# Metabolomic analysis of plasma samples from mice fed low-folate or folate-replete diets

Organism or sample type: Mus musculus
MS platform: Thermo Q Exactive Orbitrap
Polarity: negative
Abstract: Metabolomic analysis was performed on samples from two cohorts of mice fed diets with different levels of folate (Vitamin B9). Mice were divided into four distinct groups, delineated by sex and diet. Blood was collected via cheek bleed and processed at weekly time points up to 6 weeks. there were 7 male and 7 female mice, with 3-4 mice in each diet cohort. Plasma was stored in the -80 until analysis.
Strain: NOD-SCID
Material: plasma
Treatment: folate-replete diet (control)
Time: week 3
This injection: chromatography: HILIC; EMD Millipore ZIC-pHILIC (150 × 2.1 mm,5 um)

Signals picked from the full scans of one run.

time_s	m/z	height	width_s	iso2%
167	158.083	2.1e5	33	-
167	173.987	1.9e5	11	-
170	226.018	5.3e4	11	-
170	241.120	4.6e4	56	-
171	171.832	4.2e4	43	-
171	242.013	3.7e4	11	-
172	183.078	3.9e4	18	-
173	125.900	1.1e5	71	-
173	376.038	7.5e4	24	-
174	178.966	8.0e4	8	-
174	194.050	5.9e4	18	-
174	204.982	5.1e4	11	-
174	91.055	4.5e4	18	-
176	208.959	4.1e4	8	-
177	143.072	1.0e5	84	-
177	215.998	8.4e4	11	-
177	102.064	5.5e4	23	-
178	249.088	1.1e5	24	-
178	156.067	8.9e4	35	-
178	272.884	5.4e4	88	-
178	242.954	4.1e4	17	-
180	183.034	1.4e5	14	-
180	241.083	6.4e4	16	-
180	98.949	4.9e4	6	-
180	241.956	4.3e4	19	-
180	337.040	3.8e4	13	-
180	328.123	3.8e4	14	-
180	400.199	3.6e4	14	-
182	144.046	1.4e5	20	-
182	188.093	7.6e4	28	-
182	121.041	6.4e4	12	-
183	244.029	2.2e5	12	-
183	134.061	1.1e5	18	-
183	275.096	8.1e4	31	-
183	137.061	3.8e4	14	-
183	273.092	3.5e4	41	-
184	188.036	1.9e5	17	-
184	201.114	9.5e4	28	-
184	352.017	7.5e4	17	-
184	264.001	4.5e4	11	-
184	301.112	3.7e4	29	-
184	364.020	3.5e4	18	-
185	198.069	5.2e4	14	-
185	342.114	4.9e4	32	-
185	275.104	3.8e4	22	-
185	149.028	3.5e4	14	-
185	153.076	3.3e4	16	-
186	192.982	3.7e4	8	-
188	156.997	9.0e4	11	-
189	138.020	2.1e5	17	-
190	419.059	7.6e4	17	-
190	246.008	3.7e4	8	-
190	214.109	3.7e4	42	-
190	187.117	3.3e4	24	-
191	321.148	2.3e5	22	-
191	263.060	1.9e5	18	-
191	218.046	6.3e4	14	-
192	151.052	2.1e5	13	-
192	218.094	4.2e4	19	-
194	259.046	8.5e4	13	-
194	124.041	5.8e4	13	-
194	261.056	4.5e4	10	-
196	186.114	3.2e5	26	-
197	188.072	5.7e4	14	-
198	176.039	2.6e5	20	-
198	99.009	1.2e5	22	-
198	467.142	3.3e4	55	-
200	113.036	5.2e4	19	-
200	227.104	4.3e4	40	-
201	131.035	5.6e4	25	-
201	229.039	4.4e4	16	-
201	228.932	3.2e4	52	-
202	204.982	1.5e5	11	-
202	152.987	3.5e4	10	-
202	202.969	3.4e4	10	-
203	188.003	6.5e4	11	-
203	126.056	5.7e4	54	-
206	227.998	2.0e5	14	-
206	224.033	7.9e4	14	-
206	413.140	6.3e4	16	-
206	376.935	4.4e4	10	-
206	186.078	4.1e4	33	-
207	144.067	1.4e5	24	-
207	174.056	1.2e5	13	-
207	453.994	8.5e4	13	-
207	96.960	5.1e4	12	-
208	130.066	4.4e4	13	-
208	158.061	4.0e4	13	-
209	158.119	7.2e4	23	-
209	277.120	3.7e4	30	-
210	104.072	5.5e4	14	-
210	125.025	5.3e4	20	-
210	218.997	3.8e4	11	-
212	231.078	1.2e5	22	-
213	284.089	1.3e5	20	-
213	102.056	3.9e4	79	-
214	183.067	3.2e5	13	-
214	261.088	5.9e4	30	-
214	319.132	5.9e4	31	-
214	139.077	5.6e4	18	-
